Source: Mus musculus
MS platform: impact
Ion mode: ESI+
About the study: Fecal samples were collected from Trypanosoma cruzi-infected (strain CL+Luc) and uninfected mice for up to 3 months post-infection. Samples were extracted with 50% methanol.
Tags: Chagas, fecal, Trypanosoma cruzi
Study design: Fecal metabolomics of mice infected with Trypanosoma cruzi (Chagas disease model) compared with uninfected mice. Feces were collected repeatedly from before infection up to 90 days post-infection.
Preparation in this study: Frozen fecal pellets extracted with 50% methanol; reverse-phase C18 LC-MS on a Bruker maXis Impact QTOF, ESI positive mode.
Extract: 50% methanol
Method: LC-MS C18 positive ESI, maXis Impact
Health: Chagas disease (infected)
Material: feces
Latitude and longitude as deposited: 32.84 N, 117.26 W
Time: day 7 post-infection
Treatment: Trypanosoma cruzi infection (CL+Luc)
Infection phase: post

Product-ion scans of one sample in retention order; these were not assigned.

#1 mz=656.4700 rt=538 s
117.0955 999
175.1356 767
133.0890 591
389.2516 461
157.1257 440
233.1776 385
177.1138 381
563.3779 377
477.3015 374
99.0850 346
447.2983 330
89.0630 328
115.0796 322
87.0488 303
621.4182 294
505.3333 276
535.3463 272
623.3975 269
579.3654 262
653.3944 251
144.0799 244
654.0796 237

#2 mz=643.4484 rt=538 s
117.0943 999
133.0894 717
175.1366 666
447.2934 389
177.1155 381
115.0790 358
89.0638 314
233.1779 299
389.2497 297
99.0842 296
621.4194 293
563.3738 259
640.4290 255
449.2745 248
319.1766 245
637.4155 244
87.0492 238
609.3857 227
463.2868 210
640.0835 203
505.3289 196
108.0918 196

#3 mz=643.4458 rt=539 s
117.0944 999
447.2928 524
99.0839 522
133.0891 472
175.1356 456
233.1771 328
389.2534 322
87.0488 276
157.1255 274
89.0639 271
593.3842 271
640.4196 268
505.3311 253
563.3773 242
115.0778 226
177.1143 220
349.1837 211
451.2169 199
637.4130 196
521.3274 193
641.4230 189
535.3491 188

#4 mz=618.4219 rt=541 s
615.7385 999
615.4061 864
616.0746 580
117.0949 295
616.4091 264
447.2921 243
505.3369 182
389.2500 170
363.1642 154
175.1364 137
133.0905 105
233.1760 92
563.3781 91
89.0647 90
115.0798 90
537.2842 87
157.1260 85
595.3264 80
616.7379 79
87.0486 77
177.1166 73
99.0845 73

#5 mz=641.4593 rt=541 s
117.0948 999
389.2496 673
175.1355 635
447.2918 582
505.3347 530
639.4069 525
133.0894 481
563.3734 438
99.0845 312
233.1760 310
115.0792 303
611.3544 296
89.0636 292
157.1261 282
177.1152 278
553.3173 263
639.7419 244
491.3110 235
437.2368 233
433.2729 232
549.3574 226
87.0485 225

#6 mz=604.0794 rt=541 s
601.0626 999
601.4010 907
389.2532 761
600.7276 688
447.2930 676
117.0930 611
563.3704 600
505.3350 583
175.1358 574
99.0849 366
331.2100 333
601.7311 294
157.1258 286
551.3049 276
233.1756 275
313.2016 272
319.1358 272
448.3004 270
87.0482 245
435.2192 232
103.0425 229
461.2749 228

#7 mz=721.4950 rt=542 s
721.4909 999
117.0947 745
133.0896 637
175.1357 533
157.1256 441
177.1160 333
115.0784 318
89.0637 277
233.1767 247
99.0846 225
166.0927 199
681.4362 182
393.2101 179
87.0483 172
405.2503 172
663.4451 163
711.4493 158
713.4361 157
144.0789 155
595.3643 152
695.4609 148
371.2373 144

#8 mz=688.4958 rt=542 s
175.1363 999
117.0950 930
447.2921 598
389.2541 521
115.0786 479
505.3374 479
563.3776 464
157.1265 429
233.1785 396
133.0908 341
679.4590 317
87.0495 306
99.0841 294
621.4187 290
313.2020 207
108.0893 188
186.1287 183
157.1075 170
371.2486 168
506.3399 157
619.4078 157
448.3026 156

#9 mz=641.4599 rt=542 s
639.4138 999
117.0950 816
389.2543 774
447.2952 696
639.7479 682
175.1368 623
505.3355 559
563.3756 507
133.0897 444
437.2354 380
331.2119 350
621.4219 349
99.0847 332
157.1264 329
313.2013 326
233.1771 309
115.0787 294
177.1161 273
611.3638 273
433.2682 254
462.2803 248
638.3883 247

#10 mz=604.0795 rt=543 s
601.0661 999
600.7326 584
601.3978 471
447.2949 253
601.7324 209
117.0954 199
505.3386 174
133.0891 146
175.1368 143
389.2539 137
233.1772 132
99.0852 116
563.3762 116
87.0493 99
371.2417 94
377.1845 88
157.1252 87
319.1379 85
448.2968 84
103.0455 79
186.1265 75
493.2598 74

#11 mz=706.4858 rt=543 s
117.0953 999
133.0896 764
175.1361 704
99.0849 463
89.0641 455
157.1258 413
87.0488 411
115.0787 401
177.1141 390
144.0812 255
233.1782 252
537.3273 239
653.4065 229
505.3347 228
695.4512 219
493.2957 201
447.2935 196
651.4308 195
449.2746 192
593.3867 189
670.4616 186
393.2135 185

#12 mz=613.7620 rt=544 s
175.1374 999
355.0709 948
117.0949 894
389.2511 841
133.0892 789
611.3914 770
447.2945 664
505.3329 637
563.3749 533
233.1789 443
115.0786 420
611.8887 413
285.0131 396
89.0638 392
357.0697 386
581.3514 361
448.2994 359
299.0645 337
331.2101 322
371.2401 315
418.2560 298
144.0814 292

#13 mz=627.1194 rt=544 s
355.0715 999
223.0662 537
299.0640 422
285.0122 317
356.0730 295
225.0454 223
359.0299 192
371.1030 186
357.0687 174
447.2951 123
117.0960 117
281.0538 115
300.0640 107
224.0670 90
429.0919 89
625.4031 89
267.0020 88
175.1357 87
389.2513 81
505.3349 76
372.1053 75
625.0737 71

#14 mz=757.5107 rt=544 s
757.5043 999
117.0942 169
175.1359 127
505.3354 67
157.1081 64
447.2955 64
389.2517 60
233.1788 56
186.1276 56
621.3841 45
563.3800 44
99.0848 44
87.0479 42
679.4304 42
563.3419 40
313.2020 39
621.4199 37
115.0799 30
108.0902 29
117.0599 28
371.2507 23
389.2167 23

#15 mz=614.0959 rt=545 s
505.3336 999
447.2861 964
389.2499 823
117.0948 765
175.1358 763
355.0695 630
133.0899 542
563.3756 540
581.3535 530
177.1164 445
611.3897 428
313.1997 413
115.0801 387
349.1849 387
331.2093 350
465.2643 342
157.1258 338
99.0844 333
448.2957 318
523.3100 315
285.0136 311
407.2271 309

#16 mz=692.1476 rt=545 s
117.0948 999
175.1350 703
133.0889 588
177.1160 410
115.0785 402
233.1767 377
99.0847 369
157.1269 329
505.3310 327
447.2924 318
689.1161 297
87.0482 276
389.2524 275
144.0804 265
563.3736 252
579.3735 234
89.0638 233
683.4230 233
371.2399 226
166.0946 218
449.2717 218
681.4423 206

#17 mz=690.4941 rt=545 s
117.0943 999
175.1358 951
133.0886 895
688.4421 594
177.1161 583
115.0790 510
99.0836 479
157.1258 438
688.1138 401
89.0641 393
505.3335 371
447.2914 368
563.3765 346
389.2509 324
233.1757 307
391.2307 298
87.0488 292
688.7802 273
637.4089 266
687.4138 251
537.3260 250
683.4200 248

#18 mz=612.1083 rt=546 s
447.2882 999
610.3960 992
389.2505 947
505.3305 920
117.0947 882
175.1362 829
610.0642 742
563.3720 630
355.0710 457
133.0887 449
349.1824 407
89.0640 396
407.2285 393
99.0854 371
331.2091 351
448.2918 331
313.2010 323
523.3102 316
157.1271 276
581.3512 275
233.1767 265
564.3769 235

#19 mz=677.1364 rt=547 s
175.1365 999
117.0947 932
133.0892 898
99.0845 590
157.1252 531
177.1160 527
89.0639 460
115.0787 402
233.1777 396
87.0488 364
447.2874 348
667.4285 338
674.1061 337
333.1893 289
505.3326 287
144.0814 273
419.2624 266
609.3873 263
593.3856 257
623.4027 252
349.1843 247
389.2482 240

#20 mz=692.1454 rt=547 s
117.0944 999
175.1364 705
115.0795 497
447.2941 446
133.0898 433
177.1169 420
99.0849 418
389.2523 410
157.1249 372
505.3327 314
621.4206 314
166.0943 312
563.3776 308
689.1132 284
679.4626 277
89.0650 275
651.4247 251
233.1778 235
634.4395 217
689.4507 215
593.3879 201
87.0486 198

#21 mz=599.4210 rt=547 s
117.0945 999
389.2548 974
447.2956 918
505.3330 720
175.1370 719
563.3776 608
133.0897 571
313.2036 424
331.2090 421
595.3652 403
421.2412 369
233.1781 358
305.1595 353
537.3253 330
479.2891 329
425.2689 308
454.2828 273
186.1277 263
157.1262 245
371.2394 241
596.3812 237
564.3840 231

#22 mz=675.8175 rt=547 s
117.0948 999
133.0896 603
175.1364 543
157.1264 529
177.1160 404
115.0797 382
89.0648 378
674.1030 370
233.1782 363
447.2947 341
99.0836 327
653.4116 274
87.0497 245
535.3476 238
621.4254 235
349.1852 233
637.4131 229
593.3861 220
507.3174 218
425.2634 212
391.2344 211
651.4275 210

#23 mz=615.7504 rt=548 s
389.2501 999
117.0946 776
447.2932 775
505.3333 775
175.1342 696
563.3754 619
313.2012 444
349.1851 366
581.3475 360
233.1776 326
81.0361 325
133.0893 318
418.2512 316
371.2430 304
564.3803 293
448.2934 288
523.3148 285
331.2037 264
465.2624 262
506.3423 256
534.3419 250
157.1272 231

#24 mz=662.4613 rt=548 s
117.0947 999
133.0897 998
175.1361 934
659.4395 836
177.1152 563
99.0844 531
89.0645 501
157.1252 500
447.2916 488
659.7604 466
477.3025 438
233.1775 425
505.3315 423
87.0483 404
115.0785 388
144.0805 388
651.4312 379
391.2307 370
405.2422 366
389.2512 359
609.3837 348
435.2512 343

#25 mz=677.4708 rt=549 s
117.0948 999
175.1357 537
133.0890 482
157.1263 412
233.1796 380
447.2954 350
389.2529 348
89.0643 337
87.0485 296
674.1038 280
177.1159 279
115.0791 274
505.3380 253
99.0848 240
621.4235 235
166.0938 218
539.2996 197
674.4492 172
405.2496 171
563.3777 164
549.3592 163
655.3822 159

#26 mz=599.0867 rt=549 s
117.0954 999
447.2930 709
389.2523 701
596.0566 573
563.3797 549
175.1359 534
596.3866 499
595.7214 477
505.3381 464
363.2056 459
331.2117 446
595.3670 400
305.1613 365
233.1765 362
133.0892 332
157.1239 321
483.3022 321
479.2861 306
421.2483 305
99.0858 285
313.1958 275
115.0801 257

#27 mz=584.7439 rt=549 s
447.2950 999
389.2526 968
117.0945 686
563.3777 665
505.3335 585
175.1366 559
313.2003 393
331.2125 393
371.2386 351
435.2589 351
551.3418 333
582.3674 333
403.2497 305
115.0785 292
319.1773 282
301.1569 275
186.1283 263
377.2120 255
299.1401 245
99.0841 243
261.1293 240
461.2926 234

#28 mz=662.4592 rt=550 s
117.0948 999
175.1355 683
133.0886 526
447.2916 475
157.1255 412
389.2517 378
505.3339 361
177.1144 329
563.3767 293
144.0813 270
115.0788 268
659.4260 267
233.1764 258
621.4127 246
99.0842 237
491.3182 232
87.0482 217
549.3586 217
419.2618 207
659.6982 197
166.0926 193
361.2209 186

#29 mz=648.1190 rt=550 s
117.0946 999
175.1357 717
133.0885 646
99.0844 389
233.1766 361
645.0931 354
115.0792 350
157.1265 330
447.2949 315
87.0483 309
405.2421 255
463.2881 245
505.3391 244
565.3560 237
389.2501 231
361.2193 222
177.1148 220
621.4114 220
637.4188 210
419.2578 205
89.0626 198
377.2147 191

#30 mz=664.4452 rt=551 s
664.4379 999
117.0945 148
447.2931 138
175.1372 131
133.0891 114
505.3340 98
89.0640 98
563.3743 95
389.2515 92
157.1255 63
99.0845 62
611.3616 62
621.4173 62
233.1774 55
177.1151 54
491.3121 52
331.2100 49
448.2999 48
433.2775 48
166.0930 47
437.2367 47
115.0783 43

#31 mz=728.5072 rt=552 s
728.5005 999
389.2520 90
117.0952 89
505.3354 87
447.2959 87
563.3769 83
175.1364 63
621.4200 60
679.4612 50
186.1271 43
233.1773 42
157.1074 36
331.2116 34
157.1253 32
99.0842 28
313.2006 27
506.3405 26
448.2974 22
622.4221 22
115.0788 20
371.2407 20
680.4684 19

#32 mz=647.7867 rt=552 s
175.1355 999
117.0946 977
447.2925 745
133.0896 705
157.1247 599
505.3328 478
389.2517 437
563.3768 431
99.0851 419
621.4144 412
393.2130 395
115.0800 375
89.0645 335
233.1767 319
625.3788 300
644.7509 288
177.1154 280
375.2372 275
639.3934 274
477.3030 271
468.2953 266
491.3188 261

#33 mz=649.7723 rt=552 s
649.7647 999
117.0948 152
447.2941 103
175.1358 102
505.3369 99
133.0889 99
621.4197 90
389.2511 87
157.1240 76
393.2109 76
177.1169 75
313.2000 73
563.3779 70
625.3812 67
99.0853 65
89.0644 61
115.0793 61
87.0494 53
647.0778 48
448.2985 45
535.3427 43
509.2928 43

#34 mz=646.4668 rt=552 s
117.0947 999
175.1357 765
447.2947 549
389.2500 546
133.0894 521
233.1763 513
177.1140 490
505.3362 474
621.4149 394
625.3799 394
563.3743 343
157.1255 310
393.2098 298
89.0644 281
313.2004 279
549.3611 267
99.0839 267
644.4177 263
115.0790 262
644.7565 250
433.2744 228
144.0803 226

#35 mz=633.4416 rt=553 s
117.0950 999
133.0891 635
447.2924 529
175.1358 450
233.1767 413
389.2499 401
621.4165 373
115.0790 358
157.1248 355
631.9082 347
99.0850 339
630.4174 332
623.4023 319
505.3363 317
87.0493 290
630.0806 289
377.2186 274
419.2609 273
177.1149 261
507.3137 256
477.3058 243
491.3135 236

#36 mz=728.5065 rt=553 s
728.4999 999
447.2935 98
117.0947 93
505.3365 92
389.2528 87
563.3774 74
621.4191 59
175.1362 58
679.4605 50
233.1773 36
186.1268 36
157.1248 29
313.2012 29
331.2125 29
99.0844 28
115.0794 26
157.1075 26
133.0897 22
506.3392 21
87.0484 21
371.2413 20
564.3818 20

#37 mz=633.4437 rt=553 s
117.0955 999
175.1361 762
447.2924 656
563.3757 621
133.0902 539
389.2511 526
505.3320 485
631.9071 474
115.0792 421
233.1777 407
99.0852 407
621.4143 379
89.0637 333
419.2610 323
449.2717 291
177.1147 284
331.2111 281
349.1830 261
491.3177 257
157.1254 236
581.3530 230
391.2343 228

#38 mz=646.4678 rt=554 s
389.2542 999
117.0945 999
447.2961 982
175.1355 875
505.3373 779
644.0876 766
644.4226 725
644.7573 629
563.3793 628
621.4179 616
133.0891 557
643.4153 527
393.2112 517
625.3754 445
331.2135 435
313.2008 412
115.0796 400
157.1252 392
567.3385 384
177.1150 377
89.0640 350
371.2418 336

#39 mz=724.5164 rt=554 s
117.0951 999
175.1360 826
447.2951 658
563.3785 647
505.3357 532
389.2554 494
621.4174 452
133.0894 444
157.1252 425
233.1773 403
679.4601 362
115.0793 340
99.0853 336
186.1274 270
313.2018 267
157.1070 245
331.2122 238
87.0484 201
166.0937 163
177.1176 159
448.2970 151
371.2387 150

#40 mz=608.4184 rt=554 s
605.4031 999
605.7385 978
606.0730 510
606.4081 348
505.3374 239
117.0953 231
175.1376 228
447.2948 224
389.2507 154
449.2401 146
233.1764 141
313.2018 133
331.2091 133
563.3763 125
99.0849 121
157.1247 115
333.1542 114
103.0438 104
565.3237 92
177.1163 89
115.0797 87
87.0483 79

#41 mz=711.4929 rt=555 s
117.0946 999
133.0887 745
175.1355 714
99.0851 524
157.1258 484
89.0630 462
708.4653 275
177.1150 267
681.4387 264
115.0787 260
708.1318 257
87.0481 244
233.1766 236
697.4321 227
505.3307 225
579.3728 218
521.3311 217
623.3990 214
393.2094 213
421.2442 188
144.0811 183
463.2884 181

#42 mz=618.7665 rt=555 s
117.0945 999
175.1359 777
447.2911 628
389.2532 579
505.3328 559
115.0792 506
133.0900 475
233.1771 393
563.3726 390
99.0844 380
331.2083 374
89.0645 359
177.1155 346
433.2772 328
595.3710 314
363.2042 291
157.1244 287
615.7400 286
491.3199 280
593.3840 260
535.3458 254
361.2262 245

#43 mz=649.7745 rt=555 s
117.0951 999
447.2935 926
389.2518 869
505.3368 844
563.3741 624
393.2095 605
625.3732 566
175.1349 556
621.4197 545
313.2010 404
133.0887 369
498.3124 363
567.3390 344
411.2456 339
331.2106 338
233.1766 336
440.2672 321
469.2850 320
157.1254 295
371.2413 288
87.0494 269
506.3377 257

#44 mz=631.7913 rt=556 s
117.0946 999
505.3330 850
447.2915 764
175.1358 741
389.2521 706
629.4101 577
563.3748 555
621.4156 515
629.7452 421
630.0769 420
133.0896 410
349.1841 344
233.1766 317
115.0790 283
371.2396 283
99.0841 276
407.2277 266
465.2681 256
418.2569 233
157.1247 221
448.2954 221
87.0481 216

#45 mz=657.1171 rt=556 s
117.0948 999
175.1358 607
654.4263 475
635.4236 454
233.1773 422
634.7563 409
87.0484 397
447.2915 366
654.0920 360
133.0896 349
635.0893 335
103.0426 323
563.3715 278
654.7597 277
99.0858 274
505.3303 264
389.2507 250
177.1154 213
157.1228 211
655.0892 200
115.0781 187
319.1740 162

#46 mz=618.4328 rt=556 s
117.0938 999
447.2921 904
175.1346 704
505.3332 666
389.2528 586
595.3649 497
563.3737 477
313.1986 428
133.0899 405
157.1242 376
331.2111 367
233.1754 358
371.2395 316
115.0783 307
99.0838 283
537.3224 279
421.2405 269
89.0637 264
448.2940 255
491.3187 239
425.2607 238
615.4006 228

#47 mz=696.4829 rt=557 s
117.0948 999
133.0884 799
175.1368 683
115.0788 511
99.0844 482
693.4468 453
177.1145 447
157.1257 391
233.1770 317
693.7880 299
681.4407 298
89.0640 295
87.0494 283
391.2336 238
683.4155 238
463.2885 237
579.3705 234
405.2458 233
521.3294 231
389.2454 222
363.2017 219
505.3306 215

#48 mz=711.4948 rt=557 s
117.0944 999
133.0891 816
175.1349 729
99.0844 642
157.1249 448
233.1768 390
708.4630 374
177.1153 362
115.0791 346
708.1354 344
505.3332 336
447.2932 319
563.3697 315
389.2534 310
87.0479 301
144.0821 297
89.0626 285
707.7935 284
681.4376 272
623.3969 254
491.3156 243
593.3846 239

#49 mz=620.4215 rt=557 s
447.2917 999
505.3346 720
389.2502 694
117.0940 628
563.3765 440
133.0882 438
175.1357 434
313.1997 407
595.3642 331
454.2833 323
425.2619 319
421.2426 316
99.0838 298
483.3039 291
305.1573 282
537.3237 273
331.2085 257
371.2409 254
479.2802 253
89.0644 246
233.1762 241
448.2927 227

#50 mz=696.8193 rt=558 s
117.0950 999
133.0894 685
175.1352 520
89.0631 509
177.1158 423
233.1779 405
99.0856 401
115.0791 359
447.2887 350
157.1253 315
87.0482 300
563.3743 280
693.7866 270
477.3061 251
505.3309 250
389.2526 241
463.2910 236
637.4120 214
693.4476 207
651.4268 190
144.0801 190
639.3950 181

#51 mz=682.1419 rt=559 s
117.0953 999
133.0891 931
175.1354 834
679.1133 481
679.4500 479
177.1150 438
115.0792 437
99.0840 430
157.1256 409
419.2611 378
447.2878 338
89.0647 330
405.2469 327
233.1756 315
637.4138 313
593.3839 299
87.0482 294
389.2530 275
535.3455 275
609.3831 273
579.3723 268
678.7816 264

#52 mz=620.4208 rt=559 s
620.4123 999
447.2945 162
389.2528 132
117.0945 122
563.3759 109
505.3347 96
595.3688 73
175.1351 69
331.2083 66
421.2398 63
313.2031 62
537.3229 61
99.0844 53
425.2639 48
512.3279 48
89.0629 47
157.1094 46
371.2410 42
396.2432 39
186.1278 39
570.3682 38
483.3070 38

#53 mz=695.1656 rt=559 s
117.0948 999
133.0890 806
175.1361 785
99.0841 719
693.4534 696
693.1138 637
505.3341 520
89.0643 472
115.0791 466
177.1147 451
447.2896 427
233.1778 422
563.3733 404
621.4156 403
389.2515 399
157.1246 396
692.7788 386
144.0808 317
669.4433 310
433.2619 296
607.4031 290
593.3876 249

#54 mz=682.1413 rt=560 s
117.0949 999
175.1356 734
133.0899 593
99.0851 512
157.1251 372
115.0791 355
177.1152 347
679.4468 327
233.1776 315
89.0641 306
389.2497 280
477.3050 271
563.3739 255
505.3310 252
463.2886 251
447.2937 242
651.4318 228
144.0812 228
391.2332 221
679.1159 221
637.4149 219
87.0484 213

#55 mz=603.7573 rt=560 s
117.0943 999
447.2937 902
389.2530 756
505.3350 715
175.1360 595
563.3776 589
435.2592 510
133.0901 402
151.0886 390
551.3412 381
377.2169 357
493.3008 336
157.1263 335
313.2017 331
490.3139 317
506.3400 309
331.2128 305
448.2992 290
600.7227 277
233.1771 277
432.2707 256
115.0791 247

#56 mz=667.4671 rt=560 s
117.0943 999
175.1354 779
133.0902 742
664.4343 620
157.1264 575
177.1147 539
99.0844 519
233.1782 431
87.0483 400
89.0642 394
389.2491 357
447.2879 357
664.1039 347
115.0800 344
535.3439 337
593.3854 334
651.4291 329
653.4111 329
637.4160 324
505.3354 318
477.3019 282
565.3501 275

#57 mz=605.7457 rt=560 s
605.7374 999
447.2940 135
117.0948 127
389.2550 117
563.3729 107
505.3345 94
175.1365 78
331.2117 58
490.3152 58
603.4144 56
461.2932 56
448.2955 50
133.0897 46
313.1992 45
551.3422 44
506.3388 43
377.2171 43
374.2344 43
233.1790 37
493.2985 37
371.2417 36
319.1733 34

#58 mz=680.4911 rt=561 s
117.0947 999
133.0891 733
175.1366 708
447.2924 495
678.7811 471
505.3350 462
389.2506 425
678.4457 399
563.3783 384
678.1105 380
157.1266 371
99.0845 367
621.4157 340
177.1157 339
115.0795 320
233.1765 320
491.3126 309
669.4056 285
677.4178 285
87.0487 269
437.2371 248
433.2695 232

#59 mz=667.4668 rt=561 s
117.0947 999
133.0893 662
175.1357 499
87.0478 426
447.2931 398
89.0650 355
99.0847 355
505.3352 339
664.4390 307
115.0786 299
157.1258 277
177.1150 268
419.2599 261
389.2479 260
664.1046 250
477.3029 225
233.1762 221
664.7798 218
449.2737 215
621.4072 213
651.4254 202
551.3452 191

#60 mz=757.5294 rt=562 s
757.5206 999
117.0947 130
447.2930 115
505.3362 95
389.2528 94
563.3765 92
175.1359 79
621.4186 78
679.4601 69
233.1775 47
186.1274 46
157.1247 43
737.5023 42
157.1078 37
99.0845 34
622.4219 33
506.3422 28
313.2005 28
133.0897 26
331.2108 26
115.0794 25
448.2974 25
